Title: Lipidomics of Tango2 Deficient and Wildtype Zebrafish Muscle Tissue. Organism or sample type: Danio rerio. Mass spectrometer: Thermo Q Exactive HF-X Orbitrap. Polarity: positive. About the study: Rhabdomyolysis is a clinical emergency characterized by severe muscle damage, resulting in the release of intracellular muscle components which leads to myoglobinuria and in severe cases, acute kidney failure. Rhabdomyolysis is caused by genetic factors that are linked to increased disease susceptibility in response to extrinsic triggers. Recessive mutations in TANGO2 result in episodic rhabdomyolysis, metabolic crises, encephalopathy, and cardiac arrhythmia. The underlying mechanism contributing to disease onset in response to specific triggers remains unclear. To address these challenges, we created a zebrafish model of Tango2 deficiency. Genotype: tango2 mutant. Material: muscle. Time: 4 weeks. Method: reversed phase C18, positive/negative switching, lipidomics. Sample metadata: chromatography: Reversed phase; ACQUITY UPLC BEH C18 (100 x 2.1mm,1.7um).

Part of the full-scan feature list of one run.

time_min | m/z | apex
6.15 | 664.6439 | 8.0e5
6.17 | 413.2665 | 2.6e6
6.17 | 391.2845 | 1.4e6
6.17 | 759.6738 | 8.4e5
6.17 | 875.5965 | 4.8e5
6.20 | 593.4425 | 3.3e6
6.20 | 904.6088 | 7.6e5
6.22 | 1168.8523 | 3.2e6
6.22 | 647.6370 | 5.2e5
6.24 | 631.3917 | 1.5e6
6.24 | 760.6730 | 5.0e5
6.24 | 688.4984 | 4.7e5
6.27 | 727.3035 | 7.3e6
6.27 | 743.2776 | 6.6e6
6.27 | 1124.8261 | 3.9e6
6.27 | 571.4297 | 2.2e6
6.27 | 778.3745 | 2.1e6
6.27 | 627.2748 | 1.6e6
6.27 | 749.3591 | 1.4e6
6.27 | 298.3105 | 1.3e6
6.27 | 764.3673 | 9.1e5
6.27 | 583.2861 | 6.5e5
6.27 | 888.5264 | 6.3e5
6.27 | 765.3816 | 5.8e5
6.27 | 1426.6618 | 5.1e5
6.27 | 562.9160 | 5.0e5
6.29 | 1040.6420 | 2.1e6
6.29 | 711.3298 | 2.1e6
6.29 | 329.1906 | 2.0e6
6.29 | 763.3757 | 7.7e5
6.32 | 342.3345 | 6.6e6
6.32 | 723.5929 | 4.2e6
6.32 | 1080.7995 | 4.1e6
6.32 | 850.5965 | 2.3e6
6.32 | 457.3429 | 1.9e6
6.32 | 393.2976 | 1.4e6
6.32 | 671.6455 | 1.1e6
6.32 | 358.3083 | 9.2e5
6.32 | 655.5662 | 7.8e5
6.32 | 254.2480 | 6.2e5
6.32 | 371.3154 | 5.8e5
6.32 | 739.5755 | 5.7e5
6.32 | 341.3337 | 5.2e5
6.32 | 848.5806 | 5.1e5
6.32 | 645.4075 | 5.0e5
6.34 | 256.2273 | 2.0e6
6.34 | 262.2355 | 1.9e6
6.34 | 301.2890 | 1.7e6
6.34 | 549.4159 | 1.7e6
6.34 | 226.2167 | 8.3e5
6.34 | 272.2222 | 6.6e5
6.34 | 278.2304 | 6.3e5
6.34 | 237.1851 | 6.0e5
6.34 | 278.2094 | 5.2e5
6.36 | 681.5959 | 1.5e6
6.36 | 254.2117 | 6.6e5
6.39 | 1036.7732 | 3.7e6
6.39 | 527.4034 | 1.1e6
6.39 | 365.3241 | 7.4e5
6.39 | 663.5722 | 6.0e5
6.41 | 852.5678 | 5.0e5
6.46 | 992.7448 | 4.7e6
6.46 | 505.3898 | 8.2e5
6.46 | 830.5545 | 6.1e5
6.46 | 259.1055 | 5.6e5
6.48 | 992.4376 | 2.0e6
6.51 | 808.5440 | 8.3e5
6.53 | 948.7202 | 3.9e6
6.53 | 649.4022 | 6.9e5
6.55 | 564.3966 | 5.7e6
6.55 | 1208.3323 | 6.5e5
6.55 | 485.3417 | 5.9e5
6.58 | 363.2684 | 3.2e6
6.58 | 547.3941 | 1.8e6
6.58 | 973.3962 | 1.3e6
6.58 | 203.1432 | 1.2e6
6.58 | 473.3415 | 1.0e6
6.58 | 787.0302 | 7.8e5
6.58 | 218.8779 | 7.7e5
6.60 | 904.6942 | 4.6e6
6.60 | 1516.6225 | 4.5e6
6.60 | 1039.3675 | 3.8e6
6.60 | 1017.3858 | 2.6e6
6.60 | 1090.4378 | 1.6e6
6.60 | 1075.4381 | 1.5e6
6.60 | 449.8021 | 1.4e6
6.60 | 1061.4232 | 1.3e6
6.60 | 1056.3438 | 1.1e6
6.60 | 1023.3928 | 8.7e5
6.60 | 884.6023 | 5.2e5
6.60 | 711.4389 | 5.0e5
6.63 | 898.5964 | 5.6e6
6.63 | 283.2632 | 3.0e6
6.63 | 1076.4379 | 2.2e6
6.63 | 312.3262 | 1.1e6
6.63 | 764.5152 | 7.1e5
6.63 | 545.4550 | 5.1e5
6.65 | 340.3211 | 8.3e6
6.65 | 473.3189 | 1.3e6
6.65 | 517.4608 | 5.0e5
6.65 | 604.5514 | 5.0e5
6.67 | 860.6677 | 4.0e6
6.67 | 218.8724 | 7.6e5
6.67 | 366.3370 | 6.2e5
6.67 | 546.8809 | 4.7e5
6.70 | 742.5029 | 5.6e5
6.72 | 954.4212 | 5.7e5
6.72 | 812.5811 | 5.3e5
6.75 | 816.6414 | 3.5e6
6.75 | 505.3426 | 1.2e6
6.77 | 489.3135 | 8.0e5
6.77 | 431.1785 | 5.5e5
6.77 | 695.4434 | 4.9e5
6.79 | 774.5075 | 1.6e6
6.79 | 663.4175 | 8.3e5
6.79 | 503.8875 | 7.5e5
6.82 | 1006.7687 | 6.3e5
6.82 | 698.4769 | 5.2e5
6.84 | 772.6151 | 2.8e6
6.84 | 551.3921 | 5.8e5
6.87 | 511.3997 | 7.2e5
6.89 | 874.5976 | 8.4e5
6.94 | 728.5889 | 2.2e6
6.94 | 1274.7016 | 5.4e5
6.96 | 1288.5597 | 5.0e5
6.99 | 1246.5329 | 6.2e6
7.01 | 684.5630 | 1.7e6
7.04 | 826.5954 | 1.8e6
7.04 | 437.4358 | 8.6e5
7.04 | 838.5586 | 5.8e5
7.06 | 750.5079 | 6.6e5
7.06 | 1230.6754 | 6.3e5
7.09 | 850.5967 | 2.9e6
7.09 | 327.2532 | 2.7e6
7.09 | 354.4097 | 1.5e6
7.09 | 493.3505 | 1.4e6
7.09 | 488.3951 | 1.1e6
7.09 | 425.8016 | 5.3e5
7.11 | 640.5363 | 1.5e6
7.13 | 852.6116 | 2.5e6
7.13 | 960.5853 | 4.8e5
7.16 | 386.3995 | 1.3e6
7.16 | 737.6054 | 1.2e6
7.16 | 596.5099 | 8.3e5
7.18 | 368.3897 | 1.2e6
7.21 | 800.5234 | 3.0e6
7.21 | 1186.6486 | 5.7e5
7.23 | 438.5037 | 6.3e5
7.25 | 441.2979 | 3.0e6
7.25 | 466.3505 | 5.0e5
7.28 | 412.3059 | 1.4e6
7.28 | 473.4544 | 1.1e6
7.28 | 425.3245 | 1.0e6
7.28 | 489.4668 | 8.5e5
7.28 | 860.6019 | 5.5e5
7.30 | 419.3158 | 2.4e6
7.30 | 489.4287 | 1.2e6
7.30 | 886.6181 | 9.6e5
7.30 | 1060.2951 | 9.2e5
7.30 | 894.3754 | 9.2e5
7.30 | 359.0286 | 6.3e5
7.32 | 385.2740 | 3.1e6
7.32 | 1770.7194 | 2.3e6
7.32 | 900.6122 | 2.2e6
7.32 | 884.5443 | 1.0e6
7.32 | 605.5517 | 9.2e5
7.35 | 564.3964 | 2.5e6
7.35 | 265.2527 | 1.6e6
7.35 | 205.1951 | 1.5e6
7.35 | 1578.4280 | 1.4e6
7.35 | 209.1899 | 1.3e6
7.35 | 227.2201 | 9.8e5
7.35 | 700.6070 | 9.0e5
7.37 | 218.8744 | 3.5e6
7.37 | 716.5301 | 1.3e6
7.37 | 708.6323 | 7.1e5
7.37 | 810.5617 | 7.0e5
7.39 | 1019.0206 | 3.1e6
7.39 | 697.6589 | 2.4e6
7.39 | 649.6608 | 1.9e6
7.39 | 435.4025 | 1.6e6
7.39 | 1134.3138 | 1.2e6
7.39 | 495.1465 | 1.2e6
7.39 | 501.1334 | 1.1e6
7.39 | 221.2265 | 9.1e5
7.39 | 415.0366 | 7.7e5
7.39 | 1168.8510 | 7.6e5
7.39 | 1008.7408 | 6.4e5
7.39 | 505.4619 | 6.0e5
7.39 | 511.3993 | 5.8e5
7.42 | 226.2166 | 8.8e6
7.42 | 212.2010 | 5.8e6
7.42 | 385.3768 | 5.4e6
7.42 | 680.6842 | 5.0e6
7.42 | 296.3314 | 4.6e6
7.42 | 218.8810 | 4.1e6
7.42 | 320.3316 | 3.7e6
7.42 | 247.2420 | 2.2e6
7.42 | 223.2056 | 2.0e6
7.42 | 251.2369 | 1.9e6
